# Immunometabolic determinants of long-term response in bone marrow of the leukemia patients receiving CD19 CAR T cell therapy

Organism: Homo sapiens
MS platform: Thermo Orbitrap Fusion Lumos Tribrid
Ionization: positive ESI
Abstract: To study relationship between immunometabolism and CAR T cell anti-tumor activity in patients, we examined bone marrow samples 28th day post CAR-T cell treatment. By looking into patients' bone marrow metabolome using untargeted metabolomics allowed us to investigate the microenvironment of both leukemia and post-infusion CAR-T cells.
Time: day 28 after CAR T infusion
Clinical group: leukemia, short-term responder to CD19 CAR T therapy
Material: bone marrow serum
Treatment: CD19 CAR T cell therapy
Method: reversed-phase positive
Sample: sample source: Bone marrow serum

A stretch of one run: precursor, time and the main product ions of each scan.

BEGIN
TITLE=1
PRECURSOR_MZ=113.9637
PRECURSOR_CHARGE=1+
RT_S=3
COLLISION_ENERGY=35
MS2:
55.934 [44]
72.937 [1000]
73.047 [93]
90.948 [397]
91.057 [74]
113.964 [37]
END

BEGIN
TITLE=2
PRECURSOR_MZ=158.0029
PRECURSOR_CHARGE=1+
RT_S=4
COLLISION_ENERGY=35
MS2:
54.947 [109]
55.934 [69]
60.986 [316]
63.002 [30]
70.941 [59]
72.937 [41]
75.935 [43]
78.997 [1000]
80.945 [53]
97.007 [881]
106.992 [405]
111.968 [74]
125.002 [250]
END

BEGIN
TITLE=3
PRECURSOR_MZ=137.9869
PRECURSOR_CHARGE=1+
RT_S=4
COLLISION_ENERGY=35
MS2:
55.934 [74]
67.054 [32]
78.949 [1000]
81.070 [39]
95.085 [39]
96.960 [211]
114.971 [453]
137.986 [106]
END

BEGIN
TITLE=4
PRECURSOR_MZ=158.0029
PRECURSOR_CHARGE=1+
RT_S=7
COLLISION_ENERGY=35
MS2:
54.947 [111]
55.934 [46]
60.986 [237]
70.941 [67]
75.935 [54]
78.997 [1000]
80.945 [77]
97.007 [870]
106.992 [422]
111.968 [99]
116.966 [48]
125.002 [247]
END

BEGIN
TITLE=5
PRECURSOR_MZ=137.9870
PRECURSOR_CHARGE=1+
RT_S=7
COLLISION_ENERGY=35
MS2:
55.934 [103]
67.054 [30]
78.949 [1000]
81.070 [36]
95.085 [39]
96.960 [230]
114.970 [558]
137.986 [133]
END

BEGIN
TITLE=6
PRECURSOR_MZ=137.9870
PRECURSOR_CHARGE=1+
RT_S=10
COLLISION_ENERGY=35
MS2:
55.934 [69]
78.949 [904]
81.070 [42]
95.085 [41]
96.960 [150]
114.970 [1000]
137.986 [161]
END

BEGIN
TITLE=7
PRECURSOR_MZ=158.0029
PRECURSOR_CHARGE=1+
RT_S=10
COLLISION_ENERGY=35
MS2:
43.018 [34]
54.947 [111]
55.934 [65]
60.986 [264]
63.002 [42]
70.942 [78]
72.937 [33]
78.997 [1000]
80.945 [105]
97.007 [926]
98.955 [35]
106.992 [517]
111.968 [64]
116.966 [51]
125.002 [247]
END

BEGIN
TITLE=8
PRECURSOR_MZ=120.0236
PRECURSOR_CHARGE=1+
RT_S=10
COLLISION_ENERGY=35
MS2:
56.965 [36]
60.986 [313]
65.038 [49]
78.997 [1000]
88.004 [58]
92.057 [35]
97.007 [931]
102.013 [161]
120.023 [308]
END

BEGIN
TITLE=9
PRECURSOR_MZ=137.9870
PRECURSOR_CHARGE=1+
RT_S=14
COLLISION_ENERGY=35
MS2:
55.934 [74]
78.949 [1000]
81.070 [57]
95.085 [32]
96.960 [165]
114.970 [948]
137.986 [127]
END

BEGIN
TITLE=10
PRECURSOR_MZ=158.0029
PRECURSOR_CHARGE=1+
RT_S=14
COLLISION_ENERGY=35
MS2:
54.947 [121]
55.054 [33]
55.934 [50]
60.986 [247]
63.002 [56]
70.941 [79]
72.937 [33]
75.935 [31]
78.997 [1000]
80.945 [134]
97.007 [936]
106.992 [449]
111.968 [76]
116.966 [36]
125.002 [223]
END

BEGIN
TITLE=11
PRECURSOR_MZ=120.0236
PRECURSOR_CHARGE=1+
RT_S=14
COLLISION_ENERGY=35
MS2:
42.034 [41]
56.965 [32]
60.986 [263]
78.997 [1000]
79.018 [31]
88.004 [38]
92.057 [50]
97.007 [869]
102.013 [131]
120.023 [246]
END

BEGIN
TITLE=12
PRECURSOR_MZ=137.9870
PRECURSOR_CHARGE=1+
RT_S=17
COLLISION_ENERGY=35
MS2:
55.934 [65]
78.949 [1000]
81.070 [51]
95.085 [41]
96.960 [227]
114.970 [511]
137.986 [120]
END

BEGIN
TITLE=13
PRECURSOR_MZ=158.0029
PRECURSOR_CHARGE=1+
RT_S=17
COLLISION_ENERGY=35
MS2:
54.947 [104]
55.934 [74]
60.986 [264]
63.002 [38]
70.941 [75]
72.937 [44]
75.935 [31]
78.997 [1000]
80.945 [130]
97.007 [866]
106.992 [544]
111.968 [77]
116.966 [68]
125.002 [222]
END

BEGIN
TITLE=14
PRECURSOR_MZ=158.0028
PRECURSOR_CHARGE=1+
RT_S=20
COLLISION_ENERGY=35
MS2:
43.018 [32]
54.947 [100]
55.934 [41]
60.986 [247]
63.002 [38]
70.942 [67]
78.997 [1000]
80.945 [117]
97.007 [787]
98.955 [40]
106.992 [467]
111.968 [70]
116.966 [56]
125.002 [218]
END

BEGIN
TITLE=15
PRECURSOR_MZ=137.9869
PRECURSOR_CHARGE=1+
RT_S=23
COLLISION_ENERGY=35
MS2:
55.934 [36]
78.949 [1000]
81.069 [62]
95.085 [35]
96.960 [200]
114.970 [583]
137.986 [103]
END

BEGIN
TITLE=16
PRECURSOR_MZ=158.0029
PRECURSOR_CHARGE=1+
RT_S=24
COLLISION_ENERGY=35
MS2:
54.947 [52]
55.934 [31]
60.986 [83]
70.942 [60]
78.997 [392]
80.945 [70]
97.007 [1000]
106.992 [210]
111.968 [43]
116.966 [64]
125.002 [228]
END

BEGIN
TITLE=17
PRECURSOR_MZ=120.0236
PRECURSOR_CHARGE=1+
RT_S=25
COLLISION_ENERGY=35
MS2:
60.986 [278]
65.038 [47]
78.997 [1000]
91.054 [31]
92.057 [39]
97.007 [931]
102.013 [141]
120.023 [338]
END

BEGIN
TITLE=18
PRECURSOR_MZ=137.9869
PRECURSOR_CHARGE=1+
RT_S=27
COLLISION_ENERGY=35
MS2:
55.934 [37]
78.949 [1000]
81.070 [47]
96.960 [194]
114.970 [534]
137.986 [117]
END

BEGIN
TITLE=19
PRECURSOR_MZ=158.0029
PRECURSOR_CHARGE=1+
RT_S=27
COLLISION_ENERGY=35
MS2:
54.947 [146]
55.934 [51]
60.986 [247]
63.002 [43]
70.941 [96]
78.997 [1000]
79.948 [32]
80.945 [129]
97.007 [957]
98.955 [46]
106.992 [468]
111.968 [79]
116.966 [71]
125.002 [217]
END

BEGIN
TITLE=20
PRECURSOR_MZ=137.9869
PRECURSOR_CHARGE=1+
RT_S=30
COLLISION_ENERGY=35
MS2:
78.949 [1000]
81.070 [54]
95.085 [30]
96.960 [229]
114.970 [612]
137.986 [112]
END

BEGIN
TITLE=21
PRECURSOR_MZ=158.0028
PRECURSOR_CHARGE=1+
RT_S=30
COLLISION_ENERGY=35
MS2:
54.947 [152]
55.934 [56]
60.986 [258]
63.002 [41]
70.942 [72]
78.997 [1000]
80.945 [131]
97.007 [878]
98.955 [32]
106.992 [437]
111.968 [116]
116.966 [62]
125.002 [224]
END

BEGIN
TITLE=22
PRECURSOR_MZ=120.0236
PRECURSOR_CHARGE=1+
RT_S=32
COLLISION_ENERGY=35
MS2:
60.986 [327]
65.038 [34]
78.997 [1000]
91.054 [44]
92.049 [41]
92.057 [39]
97.007 [996]
102.013 [178]
120.023 [318]
END

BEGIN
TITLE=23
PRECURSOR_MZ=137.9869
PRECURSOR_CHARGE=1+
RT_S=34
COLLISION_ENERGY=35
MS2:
55.934 [37]
78.949 [1000]
81.070 [53]
95.085 [37]
96.960 [192]
114.970 [617]
137.986 [108]
END

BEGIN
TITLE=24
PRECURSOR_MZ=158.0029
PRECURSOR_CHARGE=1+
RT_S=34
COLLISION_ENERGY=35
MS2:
54.947 [148]
55.934 [71]
60.986 [215]
63.002 [40]
70.942 [89]
78.997 [1000]
80.945 [130]
97.007 [934]
98.955 [42]
106.992 [520]
111.968 [101]
116.966 [80]
125.002 [244]
END

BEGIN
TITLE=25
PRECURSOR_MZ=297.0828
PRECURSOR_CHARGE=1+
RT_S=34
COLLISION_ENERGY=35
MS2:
47.074 [58]
51.999 [61]
61.010 [97]
73.047 [1000]
91.057 [651]
104.850 [56]
119.136 [68]
121.893 [57]
128.850 [54]
172.107 [60]
179.972 [58]
225.042 [111]
266.999 [170]
276.851 [58]
281.051 [222]
283.030 [200]
END

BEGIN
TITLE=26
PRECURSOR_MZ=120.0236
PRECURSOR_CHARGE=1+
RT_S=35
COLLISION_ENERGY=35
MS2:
60.986 [313]
65.038 [43]
78.997 [1000]
92.057 [31]
97.007 [992]
102.013 [170]
120.023 [313]
END

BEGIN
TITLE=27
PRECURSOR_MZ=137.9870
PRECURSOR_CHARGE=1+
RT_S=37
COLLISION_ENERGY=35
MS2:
55.934 [31]
78.949 [1000]
81.070 [52]
95.085 [40]
96.960 [214]
114.970 [571]
137.986 [103]
END

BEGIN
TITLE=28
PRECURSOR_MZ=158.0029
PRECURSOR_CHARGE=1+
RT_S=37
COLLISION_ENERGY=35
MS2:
42.034 [30]
54.947 [136]
55.934 [75]
60.986 [240]
63.002 [52]
70.941 [102]
72.937 [39]
78.997 [1000]
80.945 [134]
97.007 [884]
106.992 [494]
111.968 [134]
116.966 [90]
125.002 [245]
END

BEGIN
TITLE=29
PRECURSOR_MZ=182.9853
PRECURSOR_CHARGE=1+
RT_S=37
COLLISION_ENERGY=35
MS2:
43.018 [44]
55.934 [31]
56.942 [892]
72.937 [435]
80.945 [36]
90.947 [135]
97.968 [65]
113.963 [1000]
131.974 [86]
141.958 [74]
END

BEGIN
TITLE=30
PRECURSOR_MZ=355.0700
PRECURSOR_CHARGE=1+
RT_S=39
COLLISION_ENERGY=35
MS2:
73.046 [1000]
74.046 [166]
74.050 [142]
75.026 [38]
80.882 [34]
91.057 [982]
92.057 [149]
92.060 [93]
269.979 [71]
284.928 [31]
285.008 [67]
286.009 [137]
304.162 [36]
END

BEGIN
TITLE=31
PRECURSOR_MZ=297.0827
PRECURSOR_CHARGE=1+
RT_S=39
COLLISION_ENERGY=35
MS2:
73.046 [1000]
75.026 [73]
84.960 [63]
91.057 [503]
149.876 [58]
225.043 [109]
266.999 [223]
276.137 [69]
281.051 [225]
283.030 [230]
END

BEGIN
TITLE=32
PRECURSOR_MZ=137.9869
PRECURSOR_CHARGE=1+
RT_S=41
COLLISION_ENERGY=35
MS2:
67.054 [36]
78.949 [1000]
81.070 [65]
95.085 [41]
96.960 [192]
114.970 [619]
137.986 [117]
END

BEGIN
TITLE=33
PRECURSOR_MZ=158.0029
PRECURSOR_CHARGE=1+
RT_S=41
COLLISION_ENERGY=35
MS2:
43.018 [30]
54.947 [147]
55.934 [57]
60.986 [230]
63.002 [46]
70.941 [79]
78.997 [1000]
80.945 [127]
88.952 [39]
97.007 [778]
106.992 [496]
111.968 [115]
116.966 [41]
125.002 [208]
END

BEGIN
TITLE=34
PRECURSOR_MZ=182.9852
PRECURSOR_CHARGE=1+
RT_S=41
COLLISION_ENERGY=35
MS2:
43.018 [38]
56.942 [987]
72.937 [500]
74.952 [43]
80.945 [46]
90.947 [123]
97.968 [80]
113.963 [1000]
131.974 [100]
141.958 [84]
END

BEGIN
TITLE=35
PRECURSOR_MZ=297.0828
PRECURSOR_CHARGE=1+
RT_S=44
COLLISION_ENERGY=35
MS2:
62.935 [65]
73.047 [1000]
88.013 [61]
91.057 [570]
179.825 [88]
199.922 [61]
219.107 [71]
225.043 [79]
266.999 [171]
281.051 [194]
283.030 [255]
END

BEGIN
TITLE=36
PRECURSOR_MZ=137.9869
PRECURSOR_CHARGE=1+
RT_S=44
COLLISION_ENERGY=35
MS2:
78.949 [1000]
81.070 [58]
95.085 [39]
96.960 [200]
114.971 [612]
137.986 [104]
END

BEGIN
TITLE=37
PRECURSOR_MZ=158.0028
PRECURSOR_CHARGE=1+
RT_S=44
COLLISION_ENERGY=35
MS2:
54.947 [164]
55.934 [50]
60.986 [251]
63.002 [39]
70.941 [112]
78.997 [1000]
79.949 [30]
80.945 [126]
97.007 [872]
106.992 [478]
111.968 [139]
116.966 [65]
125.002 [222]
END

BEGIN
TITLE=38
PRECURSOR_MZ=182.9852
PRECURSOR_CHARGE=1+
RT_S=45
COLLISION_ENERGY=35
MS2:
43.018 [38]
56.942 [871]
67.054 [32]
72.937 [449]
74.952 [30]
90.947 [114]
97.968 [74]
113.963 [1000]
131.974 [69]
141.958 [76]
END

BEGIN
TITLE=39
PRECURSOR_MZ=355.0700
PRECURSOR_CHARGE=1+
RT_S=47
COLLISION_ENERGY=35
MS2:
61.010 [60]
73.047 [1000]
74.046 [175]
74.050 [81]
75.026 [35]
75.043 [34]
91.057 [777]
92.057 [150]
92.061 [56]
269.978 [63]
285.009 [78]
286.009 [152]
END

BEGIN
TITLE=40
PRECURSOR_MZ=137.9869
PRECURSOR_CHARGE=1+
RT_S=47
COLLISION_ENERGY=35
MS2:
78.949 [1000]
81.070 [58]
95.085 [39]
96.960 [253]
114.970 [625]
137.986 [91]
END

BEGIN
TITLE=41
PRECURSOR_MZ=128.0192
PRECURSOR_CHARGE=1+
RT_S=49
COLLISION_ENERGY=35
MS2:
42.985 [62]
60.995 [33]
70.941 [39]
70.979 [500]
84.011 [316]
84.081 [38]
88.952 [31]
88.990 [1000]
102.022 [578]
107.000 [563]
112.006 [93]
120.032 [74]
END

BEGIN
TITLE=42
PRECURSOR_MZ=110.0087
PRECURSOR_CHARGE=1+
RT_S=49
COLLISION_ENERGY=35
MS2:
41.038 [584]
42.034 [459]
55.054 [458]
56.965 [1000]
68.049 [497]
88.990 [375]
95.880 [333]
107.001 [323]
END

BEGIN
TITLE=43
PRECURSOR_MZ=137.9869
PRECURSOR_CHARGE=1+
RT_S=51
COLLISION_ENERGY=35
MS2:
78.949 [1000]
81.070 [77]
95.085 [42]
96.960 [194]
114.970 [641]
137.986 [106]
END

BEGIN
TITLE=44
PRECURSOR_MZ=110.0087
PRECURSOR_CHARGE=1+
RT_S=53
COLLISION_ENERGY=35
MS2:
41.038 [540]
42.034 [482]
55.984 [271]
56.965 [634]
65.946 [260]
68.049 [449]
69.070 [309]
80.893 [277]
82.104 [271]
95.060 [1000]
98.007 [309]
END

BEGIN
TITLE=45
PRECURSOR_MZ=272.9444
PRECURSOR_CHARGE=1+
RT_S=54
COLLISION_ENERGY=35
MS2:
90.976 [1000]
204.957 [30]
END

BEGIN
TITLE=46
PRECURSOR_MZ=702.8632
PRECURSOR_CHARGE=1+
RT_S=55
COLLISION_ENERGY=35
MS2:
90.977 [480]
158.964 [406]
226.951 [1000]
294.939 [53]
362.926 [321]
430.913 [196]
END

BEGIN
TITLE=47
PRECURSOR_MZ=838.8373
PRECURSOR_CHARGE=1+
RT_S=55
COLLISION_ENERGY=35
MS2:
90.977 [390]
158.964 [374]
226.952 [1000]
294.939 [31]
362.926 [252]
430.913 [491]
498.901 [112]
566.888 [49]
END

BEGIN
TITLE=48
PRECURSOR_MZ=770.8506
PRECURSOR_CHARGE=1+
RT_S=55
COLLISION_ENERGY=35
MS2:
90.977 [473]
158.964 [407]
226.951 [1000]
294.939 [30]
362.926 [313]
430.913 [327]
498.900 [46]
END

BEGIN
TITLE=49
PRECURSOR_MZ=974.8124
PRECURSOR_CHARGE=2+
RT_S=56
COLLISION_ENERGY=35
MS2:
158.964 [236]
226.951 [1000]
294.939 [51]
362.926 [330]
430.913 [374]
498.901 [141]
566.888 [281]
634.875 [177]
702.862 [168]
770.849 [74]
838.836 [36]
906.822 [33]
1042.797 [30]
END

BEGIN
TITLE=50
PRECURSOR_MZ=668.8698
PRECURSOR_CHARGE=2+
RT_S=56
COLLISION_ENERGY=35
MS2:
90.976 [211]
158.964 [329]
226.951 [1000]
227.955 [33]
294.939 [38]
362.926 [255]
430.913 [261]
498.900 [89]
566.887 [106]
634.874 [61]
702.861 [65]
END

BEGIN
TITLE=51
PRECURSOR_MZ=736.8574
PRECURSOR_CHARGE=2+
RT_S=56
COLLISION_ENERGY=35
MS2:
158.964 [289]
226.951 [1000]
294.939 [39]
362.926 [300]
430.913 [301]
498.901 [91]
566.888 [100]
634.875 [83]
702.863 [107]
770.850 [66]
838.837 [42]
END

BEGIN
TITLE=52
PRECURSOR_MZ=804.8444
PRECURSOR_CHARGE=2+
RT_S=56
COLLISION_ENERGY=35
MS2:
158.964 [262]
226.951 [1000]
294.939 [40]
362.926 [292]
430.913 [336]
498.901 [109]
566.888 [112]
634.875 [81]
702.862 [109]
770.849 [96]
838.837 [84]
906.824 [57]
END

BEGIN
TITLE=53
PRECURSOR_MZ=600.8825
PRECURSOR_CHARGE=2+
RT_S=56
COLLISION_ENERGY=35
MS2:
90.977 [246]
158.964 [359]
226.951 [1000]
294.939 [34]
362.926 [240]
430.913 [253]
498.900 [85]
566.888 [85]
634.875 [38]
END

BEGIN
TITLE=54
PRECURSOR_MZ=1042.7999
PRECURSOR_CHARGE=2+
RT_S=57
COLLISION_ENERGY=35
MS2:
158.964 [227]
226.951 [1000]
294.939 [49]
362.926 [356]
430.914 [363]
498.901 [152]
566.888 [192]
634.876 [210]
702.863 [216]
770.850 [123]
838.837 [69]
906.824 [47]
974.811 [46]
1042.798 [50]
1110.786 [48]
1178.772 [37]
END

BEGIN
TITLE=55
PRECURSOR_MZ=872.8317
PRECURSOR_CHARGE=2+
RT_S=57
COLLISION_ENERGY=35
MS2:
158.964 [262]
226.952 [1000]
294.939 [39]
362.926 [301]
430.914 [349]
498.901 [124]
566.888 [120]
634.876 [86]
702.863 [108]
770.850 [98]
838.837 [94]
906.824 [88]
974.811 [58]
1042.798 [37]
END

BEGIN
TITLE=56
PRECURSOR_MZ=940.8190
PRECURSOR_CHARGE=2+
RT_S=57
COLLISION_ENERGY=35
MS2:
158.964 [248]
226.952 [1000]
294.939 [44]
362.926 [307]
430.914 [360]
498.901 [131]
566.888 [136]
634.876 [95]
702.863 [109]
770.850 [85]
838.837 [89]
906.824 [88]
974.811 [74]
1042.798 [61]
1110.786 [54]
END

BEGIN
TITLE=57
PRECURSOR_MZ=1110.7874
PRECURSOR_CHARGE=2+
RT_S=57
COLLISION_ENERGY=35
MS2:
158.964 [223]
226.951 [1000]
294.939 [45]
362.926 [358]
430.913 [400]
498.901 [127]
566.888 [172]
634.876 [157]
702.863 [240]
770.850 [166]
838.837 [106]
906.824 [64]
974.811 [44]
1042.799 [49]
1110.786 [57]
1178.772 [49]
1246.760 [34]
END

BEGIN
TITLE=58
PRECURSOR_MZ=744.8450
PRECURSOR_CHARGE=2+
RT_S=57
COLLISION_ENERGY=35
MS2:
106.950 [68]
158.964 [273]
174.938 [84]
200.952 [178]
226.951 [1000]
242.925 [513]
336.927 [85]
362.926 [278]
378.900 [124]
430.913 [313]
446.887 [128]
472.901 [79]
498.900 [105]
566.888 [118]
634.875 [85]
702.862 [114]
770.849 [83]
838.835 [60]
END

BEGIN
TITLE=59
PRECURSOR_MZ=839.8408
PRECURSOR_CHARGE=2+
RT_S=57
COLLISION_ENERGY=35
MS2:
158.964 [259]
159.967 [37]
178.287 [116]
226.951 [1000]
227.954 [216]
294.938 [38]
362.925 [245]
363.929 [108]
430.913 [332]
431.916 [191]
498.900 [94]
499.904 [78]
566.887 [118]
567.891 [136]
634.875 [46]
635.877 [63]
703.864 [36]
770.848 [42]
END

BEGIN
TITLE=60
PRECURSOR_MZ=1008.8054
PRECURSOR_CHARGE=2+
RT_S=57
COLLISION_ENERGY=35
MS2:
158.964 [238]
226.951 [1000]
227.955 [31]
294.939 [40]
362.926 [325]
430.914 [375]
498.901 [145]
566.888 [162]
634.876 [110]
702.863 [120]
770.850 [89]
838.837 [81]
906.824 [73]
974.811 [63]
1042.798 [74]
1110.786 [76]
1178.772 [59]
1246.760 [39]
END

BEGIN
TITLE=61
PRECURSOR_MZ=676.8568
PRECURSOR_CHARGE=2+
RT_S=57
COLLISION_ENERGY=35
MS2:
90.977 [194]
106.950 [82]
158.964 [301]
174.938 [97]
200.952 [124]
226.952 [1000]
242.925 [555]
336.927 [57]
362.926 [290]
378.900 [137]
430.913 [299]
446.887 [136]
498.900 [106]
514.874 [51]
566.887 [124]
582.862 [51]
634.875 [88]
702.862 [92]
END

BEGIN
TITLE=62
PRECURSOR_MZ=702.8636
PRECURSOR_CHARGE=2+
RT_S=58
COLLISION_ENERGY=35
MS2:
158.964 [300]
226.952 [1000]
294.939 [44]
362.926 [312]
430.913 [460]
498.901 [83]
566.888 [39]
END

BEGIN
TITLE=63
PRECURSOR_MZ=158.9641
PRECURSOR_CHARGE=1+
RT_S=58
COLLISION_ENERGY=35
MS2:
90.976 [1000]
END

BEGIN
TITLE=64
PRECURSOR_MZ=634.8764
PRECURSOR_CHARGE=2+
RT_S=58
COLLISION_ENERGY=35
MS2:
90.976 [214]
158.964 [339]
226.951 [1000]
294.938 [30]
362.925 [302]
430.913 [252]
498.900 [40]
END

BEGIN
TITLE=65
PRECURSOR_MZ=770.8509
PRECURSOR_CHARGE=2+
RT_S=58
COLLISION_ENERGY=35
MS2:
158.964 [273]
226.952 [1000]
294.939 [31]
362.926 [319]
430.913 [393]
498.901 [160]
566.888 [90]
END

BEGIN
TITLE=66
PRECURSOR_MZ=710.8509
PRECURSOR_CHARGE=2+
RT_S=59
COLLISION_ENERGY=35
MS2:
106.950 [70]
158.964 [289]
174.938 [96]
226.952 [1000]
242.925 [512]
294.939 [37]
362.926 [283]
378.900 [131]
430.914 [306]
446.888 [124]
498.901 [105]
514.875 [45]
566.888 [116]
582.862 [48]
634.876 [98]
650.850 [37]
702.863 [107]
770.850 [68]
END

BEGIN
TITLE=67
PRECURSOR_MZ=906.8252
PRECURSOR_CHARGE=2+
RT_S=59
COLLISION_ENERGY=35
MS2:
158.964 [253]
226.951 [1000]
294.939 [43]
362.926 [312]
430.913 [329]
498.901 [220]
566.888 [202]
634.875 [128]
702.862 [83]
770.849 [39]
906.823 [33]
END

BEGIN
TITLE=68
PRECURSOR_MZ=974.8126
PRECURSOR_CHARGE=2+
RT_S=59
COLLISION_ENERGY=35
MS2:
158.964 [225]
226.951 [1000]
294.939 [53]
362.926 [345]
430.913 [373]
498.901 [145]
566.888 [262]
634.875 [166]
702.862 [159]
770.849 [71]
838.836 [41]
906.823 [42]
974.811 [34]
1042.798 [31]
1110.784 [32]
END

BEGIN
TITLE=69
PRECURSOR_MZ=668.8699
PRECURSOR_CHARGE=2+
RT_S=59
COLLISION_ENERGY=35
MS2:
90.977 [218]
158.964 [322]
226.952 [1000]
294.939 [37]
362.926 [255]
430.913 [269]
498.901 [90]
566.888 [94]
634.875 [62]
702.862 [57]
770.849 [30]
END

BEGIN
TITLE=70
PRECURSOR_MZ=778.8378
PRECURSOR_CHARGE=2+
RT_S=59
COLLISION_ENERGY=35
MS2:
106.950 [63]
158.964 [260]
174.938 [89]
226.952 [1000]
242.925 [513]
362.926 [312]
378.900 [146]
430.914 [355]
446.888 [150]
498.901 [111]
514.875 [51]
566.888 [115]
582.862 [49]
634.876 [96]
702.863 [123]
718.837 [53]
770.850 [116]
838.837 [78]
END

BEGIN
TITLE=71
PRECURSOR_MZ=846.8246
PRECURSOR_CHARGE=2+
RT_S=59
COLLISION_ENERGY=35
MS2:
158.964 [262]
174.938 [82]
226.952 [1000]
242.925 [495]
362.926 [340]
378.900 [156]
430.914 [418]
446.888 [164]
498.901 [136]
514.875 [59]
566.888 [125]
634.876 [94]
702.863 [125]
770.850 [123]
786.824 [54]
838.837 [96]
906.823 [96]
974.811 [55]
END

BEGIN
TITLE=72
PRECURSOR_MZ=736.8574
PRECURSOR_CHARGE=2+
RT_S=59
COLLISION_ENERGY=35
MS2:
158.964 [291]
226.951 [1000]
294.939 [40]
362.926 [297]
430.913 [297]
498.901 [93]
566.888 [110]
634.875 [79]
702.862 [104]
770.849 [66]
838.836 [39]
END

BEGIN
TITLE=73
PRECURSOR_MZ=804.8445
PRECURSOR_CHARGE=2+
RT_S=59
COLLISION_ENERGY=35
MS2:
158.964 [270]
226.952 [1000]
294.939 [42]
362.926 [292]
430.914 [337]
498.901 [108]
566.888 [113]
634.876 [87]
702.863 [118]
770.850 [97]
838.837 [82]
906.824 [50]
END

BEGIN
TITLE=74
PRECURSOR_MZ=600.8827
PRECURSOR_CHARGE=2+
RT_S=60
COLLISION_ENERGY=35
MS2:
90.977 [250]
158.964 [351]
226.952 [1000]
294.939 [35]
362.926 [251]
430.913 [260]
498.901 [86]
566.888 [80]
634.875 [32]
END
